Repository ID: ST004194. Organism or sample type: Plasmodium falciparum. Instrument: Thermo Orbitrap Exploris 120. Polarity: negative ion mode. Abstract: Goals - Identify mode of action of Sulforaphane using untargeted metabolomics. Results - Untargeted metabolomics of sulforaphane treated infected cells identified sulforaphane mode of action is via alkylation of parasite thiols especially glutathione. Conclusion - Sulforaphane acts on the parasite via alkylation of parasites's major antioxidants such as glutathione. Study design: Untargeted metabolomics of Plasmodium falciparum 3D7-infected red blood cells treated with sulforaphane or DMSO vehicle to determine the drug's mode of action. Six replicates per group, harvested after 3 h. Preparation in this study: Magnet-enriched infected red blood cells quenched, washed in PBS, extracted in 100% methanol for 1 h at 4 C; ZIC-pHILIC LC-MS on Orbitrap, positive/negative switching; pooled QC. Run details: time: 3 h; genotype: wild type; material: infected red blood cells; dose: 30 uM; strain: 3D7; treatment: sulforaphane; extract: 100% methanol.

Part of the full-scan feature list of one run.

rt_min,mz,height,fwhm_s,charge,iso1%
0.73,91.022,1.3e6,23,-,-
0.96,91.022,1.3e6,15,-,-
1.27,91.022,1.3e6,15,-,-
1.53,91.022,1.4e6,11,-,-
1.59,91.022,1.3e6,12,-,-
1.77,94.981,7.2e5,5,-,-
1.98,91.022,1.3e6,16,-,-
2.11,91.022,1.3e6,19,-,-
2.30,795.519,5.5e6,12,1,49
2.33,747.518,2.6e7,12,1,42
2.33,773.534,2.2e7,12,1,44
2.33,771.518,1.5e7,11,1,48
2.33,745.503,1.1e7,11,1,41
2.33,769.503,8.0e6,11,1,45
2.33,743.488,3.0e6,12,1,42
2.33,767.487,2.8e6,11,1,47
2.33,797.535,2.6e6,11,1,46
2.33,793.503,2.0e6,12,1,52
2.33,821.535,1.4e6,11,1,49
2.33,719.487,1.3e6,10,1,35
2.33,83.058,1.2e6,11,-,-
2.33,759.519,1.1e6,12,-,-
2.33,761.535,1.0e6,12,1,60
2.33,85.949,9.9e5,10,-,-
2.33,465.304,9.4e5,11,1,31
2.35,91.022,1.7e6,20,-,-
2.35,885.550,1.5e6,20,1,48
2.35,883.535,1.2e6,13,1,53
2.35,733.503,8.9e5,12,1,49
2.36,808.514,2.2e6,13,1,48
2.38,861.550,3.4e6,25,1,49
2.38,784.514,2.0e6,15,1,49
2.38,859.535,1.5e6,13,1,49
2.38,441.203,9.5e5,15,1,28
2.39,810.530,6.0e6,19,1,51
2.39,786.530,4.9e6,21,1,45
2.39,835.534,4.2e6,24,1,68
2.39,863.566,3.8e6,37,1,50
2.39,760.514,1.8e6,19,1,39
2.39,833.519,1.0e6,12,-,-
2.39,782.498,8.9e5,14,1,41
2.41,834.529,2.6e6,14,-,-
2.42,788.545,3.5e6,38,1,46
2.42,339.200,1.3e6,17,1,19
2.44,325.184,1.5e6,28,-,-
2.47,311.169,1.4e6,26,1,17
2.49,673.482,8.4e5,60,-,-
2.49,763.508,7.3e5,25,-,-
2.53,736.493,1.1e6,49,-,-
2.70,536.505,1.1e6,40,1,38
2.70,277.217,8.6e5,33,-,-
2.73,764.525,2.1e6,57,1,47
2.74,293.176,1.8e7,23,1,18
2.74,236.105,1.2e6,20,1,16
2.74,239.129,8.4e5,21,1,14
2.74,253.217,7.9e5,37,-,-
2.74,221.155,7.3e5,24,1,16
2.76,199.170,1.9e6,24,1,14
2.76,842.556,1.5e6,45,1,55
2.76,112.986,1.0e6,58,-,-
2.76,845.575,8.1e5,45,-,-
2.77,281.249,1.7e7,55,1,19
2.77,283.264,1.0e7,52,1,18
2.77,279.233,3.5e6,47,1,19
2.77,738.509,2.2e6,58,-,-
2.77,792.538,1.7e6,48,-,-
2.77,712.493,1.4e6,51,1,47
2.77,816.540,8.3e5,45,1,46
2.77,269.249,7.6e5,47,-,-
2.79,818.556,4.1e6,55,-,-
2.79,741.527,9.6e5,54,-,-
2.79,311.296,7.2e5,35,-,-
2.80,256.236,2.6e6,55,1,8
2.82,793.541,7.6e5,48,-,-
2.83,844.572,1.7e6,46,-,-
2.83,229.181,1.6e6,20,1,15
2.83,868.571,1.0e6,40,-,-
2.88,820.571,1.6e7,81,1,46
2.88,714.508,2.7e6,66,1,44
2.88,819.559,2.0e6,52,-,-
2.88,806.556,8.8e5,52,-,-
2.88,739.513,7.9e5,43,-,-
2.88,91.176,7.5e5,81,-,-
2.89,301.217,2.0e6,31,-,-
2.89,740.524,1.9e6,81,-,-
2.89,663.521,1.4e6,49,-,-
2.91,299.202,3.9e6,26,1,21
2.91,846.587,2.6e6,86,-,-
2.91,303.233,2.2e6,38,1,19
2.91,637.505,1.4e6,51,-,-
2.91,767.545,7.2e5,52,-,-
2.95,847.591,1.3e6,84,-,-
2.97,766.541,1.4e6,127,-,-
2.98,157.123,6.3e6,18,1,9
3.00,834.587,7.2e5,150,1,50
3.01,742.540,3.1e6,147,-,-
3.01,717.527,3.1e6,144,1,24
3.03,794.556,2.9e6,84,-,-
3.05,171.139,1.0e6,23,-,-
3.08,716.524,6.7e6,148,-,-
3.08,795.559,1.3e6,83,-,-
3.08,763.561,1.1e6,47,-,-
3.20,143.108,2.7e6,14,1,8
3.24,205.160,9.2e5,39,-,-
3.30,242.176,1.7e6,7,1,12
3.32,713.474,2.2e6,15,1,40
3.35,129.092,2.1e6,5,1,6
3.36,487.306,2.2e7,6,1,27
3.36,677.497,4.3e6,8,1,39
3.36,729.521,4.1e6,6,1,38
3.36,739.496,2.3e6,8,1,48
3.36,757.552,1.1e6,6,1,45
3.36,313.119,9.7e5,5,1,28
3.36,228.160,7.4e5,5,-,-
3.38,451.329,4.4e7,5,1,27
3.38,513.329,1.4e7,5,-,-
3.38,514.324,9.1e6,7,1,26
3.38,634.321,6.6e6,5,1,30
3.38,115.076,4.4e6,4,1,5
3.38,237.124,2.6e6,4,1,11
3.38,178.051,9.8e5,4,-,-
3.38,298.190,9.2e5,6,-,-
3.38,744.539,8.0e5,5,-,-
3.38,316.657,7.4e5,4,-,-
3.39,371.219,5.1e7,5,1,20
3.39,528.268,8.1e6,4,1,24
3.39,185.106,3.3e6,4,-,-
3.39,597.387,2.9e6,4,1,28
3.39,474.236,1.3e6,4,1,24
3.39,498.257,9.4e5,4,-,-
3.39,391.151,9.2e5,4,-,-
3.44,225.161,1.0e7,16,1,12
3.67,91.022,1.6e6,90,-,-
3.87,94.981,7.7e5,104,-,-
4.10,75.009,3.8e6,6,-,-
4.17,75.009,6.2e6,6,-,-
4.20,91.022,1.4e6,8,-,-
4.22,646.615,1.7e6,92,1,47
4.35,75.009,1.1e7,16,-,-
4.49,91.022,1.7e6,13,-,-
4.52,75.009,1.5e7,10,-,-
4.57,91.022,1.4e6,5,-,-
4.64,75.009,1.9e7,8,-,-
4.64,91.022,1.3e6,15,-,-
4.66,745.559,1.8e6,117,-,-
4.70,744.555,4.0e6,114,-,-
4.75,75.009,2.3e7,6,-,-
4.77,1011.763,8.7e5,80,-,-
4.83,75.009,2.4e7,10,-,-
4.84,75.009,2.5e7,4,-,-
4.87,75.009,2.6e7,5,-,-
4.90,91.022,1.4e6,11,-,-
4.92,75.009,2.8e7,7,-,-
4.95,75.009,2.6e7,5,-,-
5.02,75.009,2.9e7,4,-,-
5.04,75.009,2.9e7,4,-,-
5.19,75.009,3.1e7,13,1,2
5.19,91.022,1.4e6,27,-,-
5.27,75.009,3.1e7,13,-,-
5.47,75.009,3.0e7,4,-,-
5.50,75.009,2.8e7,5,-,-
5.53,91.022,1.4e6,12,1,3
5.54,114.936,7.2e5,15,-,-
5.56,182.989,1.3e6,23,-,-
5.65,94.981,8.5e5,37,-,-
5.67,75.009,2.5e7,14,-,-
5.77,182.989,1.6e6,14,-,-
5.77,114.936,9.7e5,15,-,-
5.83,291.200,6.9e6,93,1,16
5.83,305.216,3.0e6,96,-,-
5.88,293.176,1.3e7,71,1,18
5.88,277.184,1.0e7,93,-,-
5.88,227.202,3.1e6,76,-,-
5.89,236.105,7.9e5,69,1,19
5.92,75.009,1.8e7,12,-,-
5.92,182.989,2.2e6,8,-,-
5.95,399.250,1.6e6,50,-,-
6.00,179.989,1.6e6,36,-,-
6.00,278.188,1.5e6,90,-,-
6.01,182.989,2.6e6,5,-,-
6.03,114.936,1.5e6,13,-,-
6.04,238.108,9.7e5,56,-,-
6.09,863.566,2.9e6,67,1,48
6.09,786.530,2.6e6,39,1,53
6.09,835.534,1.2e6,57,1,81
6.09,760.514,1.2e6,33,1,43
6.09,861.550,1.1e6,62,1,49
6.10,788.545,5.9e6,25,1,45
6.10,763.561,4.8e6,12,1,49
6.10,848.603,4.4e6,17,1,49
6.10,873.671,4.3e6,13,1,52
6.10,112.986,3.0e6,35,-,-
6.10,182.989,2.7e6,9,1,3
6.10,794.556,2.3e6,17,1,42
6.10,810.530,1.9e6,51,1,52
6.10,822.582,1.3e6,18,1,42
6.10,818.556,1.0e6,18,1,48
6.12,875.686,3.3e6,12,1,44
6.12,114.936,1.6e6,8,-,-
6.12,766.541,7.6e5,15,1,48
